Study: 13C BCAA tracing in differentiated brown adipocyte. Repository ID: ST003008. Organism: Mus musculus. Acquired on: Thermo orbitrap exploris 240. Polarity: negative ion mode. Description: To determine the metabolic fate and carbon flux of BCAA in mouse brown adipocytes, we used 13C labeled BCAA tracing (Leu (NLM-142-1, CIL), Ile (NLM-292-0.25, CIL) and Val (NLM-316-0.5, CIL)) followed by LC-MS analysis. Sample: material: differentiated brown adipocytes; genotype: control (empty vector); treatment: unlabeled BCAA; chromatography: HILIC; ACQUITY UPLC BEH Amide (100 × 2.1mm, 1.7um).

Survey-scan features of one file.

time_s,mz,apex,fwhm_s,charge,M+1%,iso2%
32,188.002,1.7e5,2,-,-,-
32,305.082,1.5e5,2,-,-,-
32,229.001,1.5e5,3,-,-,-
32,255.992,1.4e5,4,-,-,-
32,241.072,1.4e5,4,-,-,-
32,377.236,1.3e5,3,-,-,-
32,229.051,1.3e5,3,-,-,-
32,367.216,1.2e5,1,-,-,-
32,381.373,1.2e5,1,-,-,-
32,81.297,1.1e5,3,-,-,-
32,365.236,1.1e5,3,-,-,-
32,335.117,1.1e5,1,-,-,-
32,345.281,1.1e5,4,-,-,-
32,159.887,1.0e5,1,-,-,-
32,269.212,1.0e5,4,-,-,-
32,421.299,9.3e4,4,-,-,-
32,368.241,9.3e4,3,-,-,-
32,171.103,9.1e4,4,-,-,-
32,112.999,9.1e4,9,-,-,-
32,395.389,9.0e4,3,-,-,-
32,137.024,8.7e4,1,-,-,-
32,147.947,8.6e4,4,-,-,-
32,134.865,8.5e4,4,-,-,-
32,211.000,7.9e4,13,-,-,-
33,485.282,9.2e5,4,1,32,-
33,226.018,5.9e5,3,-,-,-
33,126.905,5.9e5,1,-,-,-
33,112.988,4.3e5,1,-,-,-
33,117.929,3.7e5,8,-,-,-
33,158.939,3.1e5,13,-,-,-
33,88.004,3.0e5,3,-,-,-
33,167.837,2.3e5,4,-,-,-
33,411.242,2.0e5,1,-,-,-
33,424.177,2.0e5,3,-,-,-
33,114.934,1.7e5,4,-,-,-
33,208.941,1.5e5,2,-,-,-
33,230.997,1.5e5,2,-,-,-
33,75.009,1.4e5,22,-,-,-
33,201.966,1.3e5,4,-,-,-
33,72.993,1.2e5,10,-,-,-
33,135.971,1.1e5,14,-,-,-
33,249.078,9.4e4,3,-,-,-
33,375.173,9.6e5,2,1,24,-
33,213.964,8.4e5,3,1,10,-
33,465.289,6.2e5,3,1,29,-
33,258.122,4.1e5,3,-,-,-
33,305.176,2.7e5,2,-,-,-
33,286.135,2.3e5,4,-,-,-
33,455.268,2.3e5,3,-,-,-
33,421.203,2.2e5,3,-,-,-
33,315.137,2.1e5,3,-,-,-
33,665.392,2.0e5,2,-,-,-
33,221.875,1.8e5,4,-,-,-
33,156.991,1.7e5,3,-,-,-
33,169.834,1.6e5,4,-,-,-
33,393.267,1.5e5,4,-,-,-
33,78.919,1.3e5,12,-,-,-
33,495.336,1.2e5,3,-,-,-
33,233.085,1.1e5,3,-,-,-
33,317.251,1.0e5,2,-,-,-
33,491.014,1.0e5,12,-,-,-
33,196.853,7.7e4,4,-,-,-
33,244.897,7.6e4,5,-,-,-
33,130.944,9.6e5,11,-,-,-
33,407.187,8.4e5,2,1,19,-
33,637.360,7.6e5,2,1,51,-
33,410.162,7.1e5,4,1,18,-
33,179.989,6.8e5,12,-,-,-
33,183.012,5.8e5,3,-,-,-
33,651.376,5.2e5,2,1,52,-
33,249.150,4.6e5,2,-,-,-
33,369.043,3.1e5,9,1,23,-
33,425.109,3.1e5,2,-,-,-
33,659.342,2.8e5,2,-,-,-
33,243.992,2.7e5,3,-,-,-
33,239.970,2.6e5,4,-,-,-
33,673.358,2.5e5,2,-,-,-
33,411.094,2.5e5,2,-,-,-
33,200.986,2.5e5,4,-,-,-
33,545.246,2.0e5,3,-,-,-
33,437.258,2.0e5,2,-,-,-
33,77.793,1.8e5,2,-,-,-
33,383.142,1.7e5,3,-,-,-
33,129.031,1.4e5,11,-,-,-
33,194.856,1.4e5,4,-,-,-
33,241.968,1.4e5,4,-,-,-
33,426.135,1.3e5,3,-,-,-
33,160.957,1.3e5,2,-,-,-
33,388.180,1.1e5,2,-,-,-
33,695.414,1.1e5,2,-,-,-
33,439.125,1.1e5,2,-,-,-
33,312.255,1.1e5,4,-,-,-
33,280.117,1.0e5,4,-,-,-
33,223.872,1.0e5,3,-,-,-
33,228.205,1.0e5,4,-,-,-
33,230.013,1.0e5,7,-,-,-
33,356.171,9.7e4,2,-,-,-
33,709.429,9.5e4,2,-,-,-
33,209.933,8.3e4,10,-,-,-
33,446.233,7.6e4,3,-,-,-
34,115.921,9.5e5,11,-,-,-
34,393.171,8.5e5,3,1,22,-
34,396.146,7.6e5,3,1,18,-
34,623.345,7.4e5,3,1,31,-
34,467.305,5.4e5,3,-,-,-
34,483.169,4.7e5,3,-,-,-
34,337.185,4.2e5,4,1,25,42
34,645.326,3.3e5,2,-,-,-
34,236.109,3.0e5,3,-,-,-
34,156.001,2.0e5,10,-,-,-
34,138.971,1.9e5,11,-,-,-
34,282.057,1.9e5,3,-,-,-
34,100.934,1.9e5,7,-,-,-
34,288.141,1.8e5,4,-,-,-
34,131.944,1.7e5,6,-,-,-
34,409.146,1.7e5,2,-,-,-
34,397.078,1.6e5,3,-,-,-
34,116.035,1.4e5,12,-,-,-
34,186.077,1.4e5,11,-,-,-
34,292.892,1.4e5,8,-,-,-
34,412.120,1.3e5,2,-,-,-
34,423.161,1.2e5,2,-,-,-
34,273.619,1.1e5,4,-,-,-
34,277.145,1.1e5,4,-,-,-
34,154.037,9.8e4,9,-,-,-
34,366.270,9.1e4,3,-,-,-
34,101.061,8.6e4,4,-,-,-
34,291.106,8.2e4,3,-,-,-
35,323.169,9.8e5,4,1,16,51
35,277.018,8.1e5,3,-,-,-
35,382.130,5.6e5,3,-,-,-
35,379.156,5.6e5,3,-,-,-
35,283.138,5.3e5,3,-,-,-
35,239.997,2.4e5,3,-,-,-
35,265.075,1.7e5,10,-,-,-
35,96.960,1.4e5,11,-,-,-
35,217.018,1.2e5,5,-,-,-
35,152.986,7.9e4,8,-,-,-
36,309.153,9.4e5,3,-,-,-
36,126.953,2.8e5,4,-,-,-
36,397.206,1.9e5,5,-,-,-
36,80.917,1.0e5,12,-,-,-
36,337.238,1.1e6,3,1,31,-
36,758.439,1.1e6,3,-,-,-
36,166.040,9.2e5,3,-,-,-
36,447.064,8.7e5,3,-,-,-
36,295.137,8.3e5,4,-,-,-
36,569.244,6.7e5,4,-,-,-
36,793.404,6.6e5,3,-,-,-
36,172.958,4.4e5,6,-,-,-
36,179.038,3.6e5,7,-,-,-
36,326.991,3.1e5,4,-,-,-
36,433.081,2.5e5,3,-,-,-
36,91.022,2.4e5,3,-,-,-
36,192.981,1.8e5,3,-,-,-
36,256.961,1.6e5,9,-,-,-
37,297.047,6.6e5,3,-,-,-
37,310.902,3.5e5,8,-,-,-
37,129.056,3.3e5,4,-,-,-
37,416.022,1.9e5,5,-,-,-
37,156.999,1.4e5,10,-,-,-
37,180.030,1.4e5,5,-,-,-
37,289.090,1.2e5,5,-,-,-
37,437.040,1.0e5,4,-,-,-
37,112.052,9.1e4,13,-,-,-
38,232.925,9.9e5,4,-,-,-
38,224.028,8.2e5,4,-,-,-
38,126.996,7.9e5,3,-,-,-
38,349.205,5.2e5,4,-,-,-
38,299.027,5.0e5,4,-,-,-
38,203.087,4.4e5,7,-,-,-
38,251.060,3.8e5,3,-,-,-
38,292.946,3.6e5,4,-,-,-
38,281.125,3.3e5,4,-,-,-
38,202.089,2.6e5,10,-,-,-
38,119.017,2.3e5,25,-,-,-
38,232.979,1.5e5,6,-,-,-
38,374.894,1.3e5,5,-,-,-
38,156.005,9.1e4,9,-,-,-
39,353.049,1.1e6,5,-,-,-
39,314.928,3.7e5,4,-,-,-
39,181.992,3.0e5,4,-,-,-
39,254.961,2.5e5,4,-,-,-
39,156.991,2.4e5,20,-,-,-
39,166.015,1.8e5,7,-,-,-
39,154.947,1.7e5,9,-,-,-
39,196.994,1.3e5,12,-,-,-
39,173.957,1.1e5,9,-,-,-
39,234.922,1.1e5,8,-,-,-
40,165.056,8.7e5,3,-,-,-
40,115.040,5.6e5,4,-,-,-
40,169.087,5.1e5,3,-,-,-
40,84.951,5.1e5,4,-,-,-
40,179.071,1.6e5,8,-,-,-
40,233.924,1.3e5,9,-,-,-
41,135.945,8.5e5,6,-,-,-
41,149.010,4.8e5,3,-,-,-
41,137.941,3.3e5,6,-,-,-
41,237.150,2.2e5,4,-,-,-
41,155.061,1.9e5,5,-,-,-
